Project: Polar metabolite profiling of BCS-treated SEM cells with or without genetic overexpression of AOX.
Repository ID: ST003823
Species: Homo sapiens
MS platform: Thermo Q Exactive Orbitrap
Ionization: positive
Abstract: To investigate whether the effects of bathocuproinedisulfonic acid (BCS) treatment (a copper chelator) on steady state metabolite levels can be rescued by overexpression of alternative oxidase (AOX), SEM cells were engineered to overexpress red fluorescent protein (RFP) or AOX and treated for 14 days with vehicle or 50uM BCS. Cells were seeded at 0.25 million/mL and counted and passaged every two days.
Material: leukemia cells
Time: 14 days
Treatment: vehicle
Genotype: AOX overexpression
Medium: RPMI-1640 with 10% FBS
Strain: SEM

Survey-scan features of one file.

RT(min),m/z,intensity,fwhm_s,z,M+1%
8.67,207.123,4.9e4,15,-,-
8.67,240.107,4.8e4,12,-,-
8.67,436.339,4.5e4,17,-,-
8.67,313.174,4.1e4,12,-,-
8.67,384.293,4.1e4,14,-,-
8.67,98.096,4.0e4,20,-,-
8.70,247.092,4.8e5,7,-,-
8.70,310.112,2.8e5,14,-,-
8.70,196.073,1.9e5,26,-,-
8.70,203.102,1.6e5,7,-,-
8.70,339.101,7.4e4,6,-,-
8.70,203.175,7.4e4,27,-,-
8.70,146.117,6.4e4,17,-,-
8.70,328.111,6.0e4,12,-,-
8.70,457.301,5.5e4,23,-,-
8.70,322.122,5.0e4,7,-,-
8.70,684.194,4.9e4,15,-,-
8.70,207.158,4.8e4,24,-,-
8.70,178.107,4.8e4,17,-,-
8.70,236.997,4.3e4,18,-,-
8.70,202.143,4.0e4,17,-,-
8.72,132.059,3.7e5,10,-,-
8.72,132.057,1.4e5,13,-,-
8.72,162.997,4.6e4,23,-,-
8.72,152.070,4.5e4,17,-,-
8.72,358.366,4.3e4,18,-,-
8.75,95.101,1.0e5,22,-,-
8.75,187.069,8.2e4,10,-,-
8.75,370.195,8.1e4,12,-,-
8.75,211.018,7.7e4,12,-,-
8.75,293.009,6.9e4,10,-,-
8.75,176.139,6.8e4,21,-,-
8.75,107.070,6.7e4,14,-,-
8.75,455.140,4.8e4,7,-,-
8.75,394.131,4.7e4,6,-,-
8.75,234.982,4.4e4,12,-,-
8.75,95.060,4.3e4,10,-,-
8.75,187.096,4.1e4,24,-,-
8.77,164.090,5.0e5,19,-,-
8.77,371.039,1.7e5,13,-,-
8.77,177.159,1.4e5,46,-,-
8.77,343.151,1.4e5,15,-,-
8.77,157.073,1.3e5,21,-,-
8.77,366.130,1.1e5,7,-,-
8.77,210.042,8.0e4,12,-,-
8.77,115.094,7.7e4,27,-,-
8.77,158.165,7.0e4,20,-,-
8.77,233.174,6.1e4,36,-,-
8.77,274.273,6.0e4,26,-,-
8.77,82.052,5.5e4,7,-,-
8.77,97.991,5.3e4,21,-,-
8.77,317.180,5.3e4,9,-,-
8.77,352.319,5.2e4,27,-,-
8.77,186.196,4.8e4,26,-,-
8.77,182.165,4.8e4,24,-,-
8.77,138.066,4.6e4,7,-,-
8.77,157.084,4.6e4,9,-,-
8.77,244.081,4.4e4,9,-,-
8.77,252.049,4.4e4,26,-,-
8.77,247.226,4.1e4,18,-,-
8.77,240.152,4.1e4,9,-,-
8.80,152.047,4.3e5,195,-,-
8.80,128.143,4.0e5,71,1,11
8.80,176.091,2.9e5,10,-,-
8.80,375.196,1.8e5,12,-,-
8.80,358.070,1.6e5,12,-,-
8.80,184.180,9.7e4,75,-,-
8.80,141.138,7.9e4,32,-,-
8.80,200.128,6.7e4,27,-,-
8.80,142.086,6.1e4,35,-,-
8.80,421.319,6.0e4,18,-,-
8.80,151.111,5.9e4,26,-,-
8.80,188.128,5.7e4,24,-,-
8.80,219.174,5.3e4,29,-,-
8.80,169.122,4.8e4,26,-,-
8.80,121.085,4.8e4,23,-,-
8.80,115.075,4.6e4,23,-,-
8.80,167.154,4.0e4,20,-,-
8.82,105.110,5.0e5,18,-,-
8.82,133.073,2.1e5,10,-,-
8.82,461.356,7.6e4,27,-,-
8.82,114.066,7.6e4,9,-,-
8.82,330.007,6.2e4,18,-,-
8.82,252.996,5.6e4,29,-,-
8.82,141.091,5.2e4,27,-,-
8.82,198.185,5.0e4,27,-,-
8.82,168.138,4.9e4,12,-,-
8.82,537.165,4.9e4,26,-,-
8.82,403.302,4.9e4,27,-,-
8.82,344.226,4.8e4,23,-,-
8.82,203.062,4.3e4,18,-,-
8.85,124.999,3.8e5,6,-,-
8.85,135.095,2.1e5,10,-,-
8.85,123.040,1.8e5,29,-,-
8.85,86.096,1.4e5,7,-,-
8.85,445.975,8.1e4,9,-,-
8.85,118.122,8.0e4,38,-,-
8.85,452.319,6.9e4,30,-,-
8.85,200.164,6.2e4,30,-,-
8.85,160.096,5.9e4,27,-,-
